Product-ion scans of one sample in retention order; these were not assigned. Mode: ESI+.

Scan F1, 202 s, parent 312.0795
252.061: 100
267.081: 48
238.043: 22
253.066: 18
312.078: 16
220.085: 16
174.049: 15
82.055: 13
268.087: 13
240.053: 12

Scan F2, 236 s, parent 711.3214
231.098: 100
620.300: 18
573.253: 14
232.107: 11
543.244: 10
277.171: 9
473.778: 9
143.115: 9
428.286: 9
273.118: 8

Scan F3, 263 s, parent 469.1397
246.063: 100
255.095: 18
247.065: 18
159.144: 16
441.293: 16
218.028: 15
142.164: 15
298.134: 15
120.076: 15
168.111: 15

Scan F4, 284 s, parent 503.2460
315.107: 100
333.116: 41
503.243: 32
169.045: 14
211.128: 14
237.089: 13
159.091: 13
186.211: 13
316.109: 12
129.110: 12

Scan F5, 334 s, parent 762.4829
260.166: 100
244.168: 38
261.172: 21
245.174: 10
730.428: 5
116.076: 5
326.178: 5
350.701: 4
120.079: 4
257.115: 4

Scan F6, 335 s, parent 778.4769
260.164: 100
261.164: 23
391.328: 13
392.318: 9
409.161: 9
212.113: 8
602.307: 8
300.152: 8
390.929: 7
342.986: 7

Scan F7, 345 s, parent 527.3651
270.186: 100
258.187: 61
259.192: 21
276.164: 19
271.189: 15
256.172: 13
159.066: 13
272.170: 12
257.169: 11
252.268: 8

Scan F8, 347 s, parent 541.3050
282.147: 100
280.167: 64
283.149: 20
281.168: 15
285.174: 7
258.187: 7
279.152: 6
285.305: 6
268.259: 5
281.860: 5

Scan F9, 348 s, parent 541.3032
282.145: 100
280.166: 35
283.147: 16
281.168: 10
284.162: 8
260.162: 3
258.190: 3
287.174: 3
101.060: 2
306.102: 2

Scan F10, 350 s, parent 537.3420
282.147: 100
280.167: 55
260.164: 48
275.184: 40
261.169: 20
281.170: 20
276.164: 18
274.175: 9
270.188: 8
278.155: 7

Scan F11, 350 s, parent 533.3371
274.180: 100
260.165: 20
275.184: 19
258.181: 16
276.160: 14
271.191: 9
270.185: 7
272.164: 6
261.167: 5
280.169: 3

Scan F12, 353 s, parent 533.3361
260.164: 100
274.180: 92
276.160: 58
258.187: 21
275.184: 19
261.168: 11
277.161: 10
259.183: 8
280.169: 6
175.065: 5

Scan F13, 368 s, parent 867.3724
453.167: 100
454.171: 32
455.168: 11
437.188: 3
456.207: 2
452.095: 2
455.226: 2
240.727: 1
815.672: 1
559.178: 1

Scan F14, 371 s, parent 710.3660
437.195: 100
438.195: 34
299.306: 14
282.286: 5
261.140: 5
227.171: 5
439.197: 4
311.252: 4
104.056: 4
503.242: 4

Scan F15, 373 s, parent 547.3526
272.201: 100
274.179: 81
273.205: 35
275.182: 26
286.182: 13
271.188: 9
270.182: 8
260.161: 7
437.205: 6
288.187: 5

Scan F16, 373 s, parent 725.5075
311.304: 100
437.188: 38
438.202: 31
313.316: 31
311.256: 31
294.279: 29
312.307: 26
454.163: 19
453.249: 18
453.170: 17

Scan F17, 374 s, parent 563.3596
294.181: 100
292.166: 89
295.186: 33
310.178: 14
272.206: 13
284.205: 12
289.202: 12
274.183: 11
293.172: 11
296.193: 11

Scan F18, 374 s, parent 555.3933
284.201: 100
272.200: 40
270.185: 37
285.203: 21
271.188: 8
286.184: 8
288.198: 8
273.205: 7
160.073: 4
274.215: 2

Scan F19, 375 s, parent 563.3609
294.183: 100
292.167: 79
289.201: 33
288.196: 26
295.187: 25
273.206: 24
293.168: 15
272.201: 11
312.190: 9
284.197: 7

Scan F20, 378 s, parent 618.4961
347.301: 100
294.182: 23
348.311: 20
310.188: 12
295.185: 11
335.302: 11
292.168: 9
365.306: 7
347.367: 7
142.945: 7

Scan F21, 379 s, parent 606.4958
335.303: 100
294.181: 42
336.306: 27
292.165: 12
347.304: 10
293.170: 8
487.124: 8
295.186: 7
273.211: 6
239.074: 6

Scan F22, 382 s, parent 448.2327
304.190: 100
305.191: 30
175.068: 22
311.259: 18
188.073: 16
302.175: 14
335.301: 12
191.063: 12
306.198: 12
300.114: 9

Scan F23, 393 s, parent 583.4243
298.217: 100
286.216: 73
299.220: 25
287.219: 22
296.199: 14
284.201: 10
288.225: 5
300.220: 5
285.204: 4
286.256: 3

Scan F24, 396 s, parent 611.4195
298.217: 100
314.211: 83
299.220: 21
315.215: 12
316.217: 5
300.227: 4
174.053: 3
302.207: 3
296.202: 3
200.109: 2

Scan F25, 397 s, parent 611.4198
298.216: 100
314.212: 89
299.219: 33
315.214: 24
296.201: 6
300.224: 6
321.201: 6
302.214: 4
174.056: 4
308.295: 4

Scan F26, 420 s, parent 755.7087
389.348: 100
390.351: 27
393.257: 11
391.358: 11
367.369: 7
695.352: 6
696.371: 5
312.811: 4
383.235: 4
266.892: 4

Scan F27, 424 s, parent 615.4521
316.227: 100
300.232: 100
298.217: 38
301.236: 24
317.230: 19
299.219: 11
557.160: 8
318.227: 6
320.198: 6
322.212: 5

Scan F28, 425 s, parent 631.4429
316.226: 100
317.229: 39
322.216: 14
580.206: 11
338.210: 11
367.368: 11
336.191: 10
257.162: 10
489.336: 10
258.129: 10

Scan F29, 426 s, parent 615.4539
300.233: 100
316.227: 90
301.237: 27
298.217: 25
317.228: 25
299.217: 18
320.254: 12
557.174: 11
300.187: 11
322.211: 9

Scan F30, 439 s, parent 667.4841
326.247: 100
342.241: 63
327.250: 47
343.245: 34
324.234: 23
185.153: 15
379.171: 13
328.253: 11
193.095: 11
123.048: 10

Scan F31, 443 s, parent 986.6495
482.323: 100
483.324: 39
341.304: 37
464.313: 29
484.327: 13
342.306: 9
421.272: 7
465.310: 6
466.316: 5
311.317: 5

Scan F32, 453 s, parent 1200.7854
387.311: 100
701.404: 55
293.120: 49
359.278: 40
388.315: 26
171.137: 24
696.445: 18
199.167: 16
217.181: 15
527.321: 15

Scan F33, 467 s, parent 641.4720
343.222: 100
344.228: 41
347.221: 20
321.239: 18
342.242: 17
344.281: 13
121.102: 11
291.031: 10
340.319: 10
169.051: 10

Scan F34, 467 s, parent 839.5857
541.334: 100
542.337: 40
543.336: 11
184.072: 7
543.277: 5
306.088: 5
104.108: 4
167.149: 4
544.264: 4
588.315: 4

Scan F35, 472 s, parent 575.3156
379.170: 100
380.173: 29
149.016: 25
233.115: 20
405.191: 18
98.977: 14
274.185: 13
260.168: 13
406.191: 12
395.158: 10

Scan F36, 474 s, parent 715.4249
715.420: 100
423.310: 31
569.366: 22
531.275: 18
315.106: 17
181.161: 15
385.222: 13
517.267: 13
575.324: 12
424.310: 12

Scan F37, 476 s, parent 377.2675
182.084: 100
107.084: 66
133.098: 54
293.131: 42
97.060: 39
115.072: 38
172.070: 37
183.085: 36
109.098: 34
287.232: 32

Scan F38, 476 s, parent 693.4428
377.264: 100
378.267: 52
149.130: 43
181.157: 36
185.154: 34
239.095: 32
167.142: 29
339.249: 29
147.064: 29
199.170: 27

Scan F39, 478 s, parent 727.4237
727.423: 100
435.309: 32
315.104: 22
199.169: 16
531.276: 15
581.364: 15
582.364: 9
436.311: 8
107.091: 6
437.333: 6

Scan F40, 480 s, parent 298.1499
252.126: 100
223.121: 97
186.061: 81
253.118: 80
207.095: 78
229.126: 77
174.052: 76
268.141: 68
222.113: 64
252.161: 59

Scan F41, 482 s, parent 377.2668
182.085: 100
377.265: 86
338.217: 80
120.089: 78
122.065: 75
116.067: 71
295.176: 65
110.888: 64
264.272: 64
91.055: 63

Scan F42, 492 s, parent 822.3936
822.395: 100
184.073: 36
820.403: 14
286.310: 13
104.104: 7
151.107: 7
286.181: 7
169.123: 7
185.076: 7
94.100: 6

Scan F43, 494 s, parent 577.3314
379.170: 100
288.193: 41
407.203: 35
261.138: 25
233.112: 24
380.175: 24
149.014: 22
408.211: 20
409.214: 19
282.137: 16

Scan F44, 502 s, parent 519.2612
519.261: 100
260.158: 17
419.235: 15
232.132: 14
164.987: 13
386.251: 12
213.095: 11
296.294: 11
458.418: 11
294.258: 11

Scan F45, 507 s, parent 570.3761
288.197: 100
570.375: 98
286.310: 56
368.352: 50
371.206: 29
423.309: 28
289.203: 25
311.297: 24
261.163: 24
276.160: 21

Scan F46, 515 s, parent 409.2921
407.342: 100
184.072: 18
409.290: 18
264.265: 14
182.083: 13
211.133: 11
183.088: 10
195.089: 8
88.894: 7
283.267: 7

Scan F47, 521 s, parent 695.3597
659.294: 100
637.305: 62
638.308: 29
391.185: 19
526.189: 19
581.244: 19
239.049: 18
693.478: 18
582.261: 18
336.191: 16

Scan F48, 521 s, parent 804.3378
184.074: 100
659.284: 29
168.037: 25
185.076: 16
167.042: 9
661.613: 7
660.297: 7
167.090: 6
169.035: 6
661.294: 6

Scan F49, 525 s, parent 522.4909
522.495: 100
129.116: 16
376.242: 15
121.078: 12
384.039: 12
237.078: 12
333.189: 12
184.032: 11
155.004: 11
519.147: 11

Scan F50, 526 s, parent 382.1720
172.005: 100
159.004: 53
173.012: 32
380.144: 28
186.018: 22
228.049: 21
214.036: 17
124.948: 16
214.058: 15
313.108: 15

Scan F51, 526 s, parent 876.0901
876.092: 100
689.372: 49
184.000: 31
690.380: 23
352.144: 17
578.312: 13
277.950: 13
382.175: 12
520.180: 12
243.029: 11

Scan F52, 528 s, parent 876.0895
876.089: 100
689.366: 50
184.000: 40
874.090: 27
690.378: 26
873.056: 19
810.254: 17
204.002: 17
617.271: 15
688.343: 15

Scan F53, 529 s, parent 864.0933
864.093: 100
862.086: 12
183.998: 12
333.061: 8
605.308: 8
351.065: 5
744.189: 5
676.347: 5
606.335: 4
106.010: 4

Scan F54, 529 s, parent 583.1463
583.148: 100
385.063: 58
437.147: 51
239.065: 43
186.982: 28
386.068: 27
438.150: 18
448.100: 17
313.080: 14
397.207: 14

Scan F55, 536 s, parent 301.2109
175.063: 100
188.071: 49
147.067: 27
189.073: 21
176.066: 18
186.054: 17
146.062: 15
199.064: 15
174.051: 14
202.087: 14

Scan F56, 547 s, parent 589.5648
306.276: 100
587.385: 31
310.176: 24
307.279: 20
447.517: 16
446.908: 15
91.052: 15
262.186: 14
445.736: 14
446.770: 14

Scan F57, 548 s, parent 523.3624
523.361: 100
168.039: 31
270.317: 15
521.384: 14
212.099: 10
482.249: 10
86.102: 9
98.061: 9
162.079: 9
455.241: 9

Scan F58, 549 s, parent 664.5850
381.298: 100
382.301: 30
308.165: 21
310.179: 19
202.851: 18
245.301: 15
140.079: 14
662.505: 14
400.305: 14
661.468: 14

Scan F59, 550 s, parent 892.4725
892.479: 100
890.466: 28
530.533: 24
889.451: 21
888.545: 15
184.078: 12
305.984: 12
381.301: 11
703.656: 11
888.447: 11

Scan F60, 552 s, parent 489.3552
301.214: 100
211.132: 23
302.217: 21
237.061: 13
303.224: 12
319.215: 12
212.093: 9
265.060: 9
212.144: 9
107.086: 8

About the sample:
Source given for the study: Homo sapiens
MS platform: maXis
Preparation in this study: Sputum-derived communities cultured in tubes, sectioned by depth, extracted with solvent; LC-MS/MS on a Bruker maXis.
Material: sputum culture section
Treatment: untreated
Data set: 3D WinCF Tubes
Accession: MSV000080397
